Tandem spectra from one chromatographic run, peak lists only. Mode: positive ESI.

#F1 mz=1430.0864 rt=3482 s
strong (>30%): 390.2799 702.5908 728.5601 950.8176
medium (5-30%): 339.2944 364.2698 561.5990 587.5952
weak (<5%): 462.3267 684.5598 710.6481 726.6595

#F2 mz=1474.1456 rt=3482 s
strong (>30%): 746.6846 772.5946 994.9303
medium (5-30%): 629.6992 630.6748 631.6682 686.8309 704.7632 729.5367 769.7756 770.8979 771.6599 773.8342 849.4531 1333.0382 1431.1456
weak (<5%): 365.2908 732.7017 816.3818 895.6348 911.7145 993.6970 1020.8367 1166.8518 1206.9735 1412.8881 1445.8973 1474.1539

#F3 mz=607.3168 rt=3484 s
strong (>30%): 279.1134 280.1168 607.3195
medium (5-30%): 223.0511 224.0546 241.0614 281.1192 297.1238 298.1275 335.1764 336.1789 344.0883 362.0982 494.1918 495.1949 551.2581
weak (<5%): 242.0654 299.1288 337.1821 343.0847 345.0910 354.1893 361.0954 400.1505 418.1620 438.1320 439.1310 550.2548

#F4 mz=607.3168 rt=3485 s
strong (>30%): 241.0701 279.1401 280.1295 297.1573 298.1537 336.2395 494.2884 495.2963 550.3741 551.3665
medium (5-30%): 223.0177 224.0589 225.0592 242.0836 272.2967 281.1322 299.1665 335.2262 337.2128 343.1394 344.1465 353.2556 354.2556 399.2214 400.2725 438.1889 493.2984 549.3686

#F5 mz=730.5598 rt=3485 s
strong (>30%): 184.0727 339.2883 340.2916 341.2944
medium (5-30%): 293.3025 390.2756 391.2793 392.2812
weak (<5%): 109.1005 292.2994 309.2970 712.5569 730.5553

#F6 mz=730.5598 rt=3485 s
strong (>30%): 390.2918 391.2792 392.2681
medium (5-30%): 339.2914 340.2812 341.2813 712.6202
weak (<5%): 183.9853 589.6174

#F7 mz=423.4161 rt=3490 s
strong (>30%): 369.3766
medium (5-30%): 349.3686
weak (<5%): 331.3619 333.3430 351.3754

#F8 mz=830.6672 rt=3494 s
strong (>30%): 183.9620 631.6453 645.6418 689.6871 771.5480 787.6136 812.7877
medium (5-30%): 470.2451 605.6761 647.5659 707.6370 770.6552 772.7117 803.2177 813.7960
weak (<5%): 184.9896 445.6667 530.4716 563.6291 728.8065 732.7460 773.6666 774.4536 786.7903 788.6101 794.7486 795.8079 812.1332

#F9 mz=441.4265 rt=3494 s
strong (>30%): 423.4569
medium (5-30%): 369.4163
weak (<5%): 287.2029

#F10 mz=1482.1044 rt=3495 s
strong (>30%): 720.6974 734.7166 735.7355 747.7239 748.7567 762.7281
medium (5-30%): 390.3082 392.3340 719.8306 721.7406 722.7703 730.6525 736.7626 746.7028 749.8250 752.6681 753.6624 754.6100 760.8014 761.9998 763.6501 764.7189 774.7483 775.9868 776.8650 945.6899 1336.0592 1423.3677

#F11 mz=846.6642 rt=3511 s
strong (>30%): 184.0727
weak (<5%): 124.9995 146.9814 663.5615 787.5526

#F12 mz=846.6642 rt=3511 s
strong (>30%): 787.6459 788.7421
medium (5-30%): 183.9604 661.6764 705.7231 786.6862
weak (<5%): 283.3254 660.6856 663.6323 723.5912 828.7545

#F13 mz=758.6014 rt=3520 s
strong (>30%): 184.0176
medium (5-30%): 489.3054 504.4020 617.6615 659.6353 660.6335
weak (<5%): 490.3226 518.4258 637.6102 698.6308

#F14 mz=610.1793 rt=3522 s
strong (>30%): 221.0842 355.0693
medium (5-30%): 147.0655 149.0447 239.0948 266.9988 281.0509 285.0093 299.0612 356.0698 400.9840 415.0364
weak (<5%): 222.0849 282.0513 326.9652 344.9762 401.9844 418.9945 489.0552

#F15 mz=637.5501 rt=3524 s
strong (>30%): 307.2785 581.2827
medium (5-30%): 305.3347 619.6076
weak (<5%): 185.1356 199.1041 213.1364 227.1505 289.3371 311.2105 313.3190 333.3078 563.6644 579.4966 601.5530 620.6015

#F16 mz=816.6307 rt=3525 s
strong (>30%): 183.9449
medium (5-30%): 184.9511 186.0083 757.5302 773.4977
weak (<5%): 369.2162 675.6600 693.4858

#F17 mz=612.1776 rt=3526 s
strong (>30%): 221.0838 355.0687 356.0694 357.0666
medium (5-30%): 147.0651 149.0445 222.0844 223.0801 239.0943 266.9982 267.9980 268.9951 281.0500 282.0505 283.0473 285.0087 286.0092 287.0061 299.0605 301.0578 400.9821 401.9831 402.9810 417.0333
weak (<5%): 241.0908 300.0619 416.0363 491.0547

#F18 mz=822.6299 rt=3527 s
strong (>30%): 183.9811
medium (5-30%): 681.6566 822.6326
weak (<5%): 510.4530 762.7432 763.7125

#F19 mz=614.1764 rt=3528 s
strong (>30%): 147.0652 149.0445 151.0412 221.0838 222.0841 223.0802 266.9984 268.9951 281.0504 282.0513 283.0473 285.0082 287.0060 301.0580 356.0696 357.0667 358.0673 359.0641 402.9803 404.9783
medium (5-30%): 267.9986 269.9954 284.0474 285.0446 286.0091 288.0065 355.0681 403.9821

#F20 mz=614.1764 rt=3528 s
strong (>30%): 357.1114 358.0953 359.0822
medium (5-30%): 283.0480 355.0982 356.1079 373.1086 581.1697
weak (<5%): 221.0622 222.0620 223.0517 269.1796 282.1182 284.1082 374.1147 375.1331 597.2877

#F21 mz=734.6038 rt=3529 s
strong (>30%): 183.9571
medium (5-30%): 294.2343 555.5206 636.5908
weak (<5%): 184.8031 537.6124 614.5806 635.5846

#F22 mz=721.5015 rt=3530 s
strong (>30%): 184.0108
medium (5-30%): 185.0535 575.6541 580.7224 581.6573 597.6650 598.7042 663.6743
weak (<5%): 186.1182 576.5869 579.6558 703.6851 704.8197 705.6287

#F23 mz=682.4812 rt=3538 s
strong (>30%): 664.5569 665.5955
medium (5-30%): 213.1400 241.2196 283.3282 297.3102 311.3683 426.4281 437.4746 442.3589 471.7148 537.5968 559.6679 562.6580 584.6339 622.4642 634.6777 673.6430
weak (<5%): 155.0533 204.1601 325.3289 331.2384 372.3346 491.3579 569.5840 624.2927 637.7556 661.8682

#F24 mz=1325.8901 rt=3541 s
strong (>30%): 607.4242 663.4811
medium (5-30%): 439.2128 495.2894 551.3730
weak (<5%): 383.1401

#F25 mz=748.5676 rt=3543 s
strong (>30%): 184.0727
medium (5-30%): 185.0763 186.0770 607.5544
weak (<5%): 124.9994

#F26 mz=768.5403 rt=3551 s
strong (>30%): 120.9657 164.0079 605.5491 627.5306
medium (5-30%): 146.9815 184.0728 441.2365 563.5383 709.5123 725.5069
weak (<5%): 95.0850 109.1007 145.9974 265.2518 267.2672 341.3042 443.2520 461.2625 585.5218 645.5404 686.4383

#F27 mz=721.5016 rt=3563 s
strong (>30%): 183.9977
medium (5-30%): 185.0051 580.6862 597.6667 703.4575
weak (<5%): 575.6873 601.6409 606.6147 704.5552

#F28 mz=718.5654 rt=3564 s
strong (>30%): 184.0068 378.3223 379.3062 380.2928 393.3273 577.6066 700.6458
medium (5-30%): 325.2641 326.2826 327.2998 339.3016 340.3008 341.3133 364.2802 365.2823 366.3011 392.3419 394.3184 699.6750
weak (<5%): 354.3484 355.3276 478.3663

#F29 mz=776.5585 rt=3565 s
strong (>30%): 733.5908
medium (5-30%): 184.0153 385.3081 392.3373 414.3286 591.6533 635.6392 653.6218 732.8219
weak (<5%): 465.3233 483.3288 577.6052 734.3270 758.6426

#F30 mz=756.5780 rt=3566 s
strong (>30%): 364.2897 392.3416 393.3082 394.2861
medium (5-30%): 363.3250 365.2773 615.6167 697.5438 737.6442 738.6314
weak (<5%): 295.2823 366.2668 391.4323

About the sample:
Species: Homo sapiens
Instrument: LTQ Orbitrap Velos
Material: Calu-3 2B4 cells
Treatment: MERS-CoV delta35 mutant infection
Time: 12 hours
Method: lipidomics, positive mode
Project: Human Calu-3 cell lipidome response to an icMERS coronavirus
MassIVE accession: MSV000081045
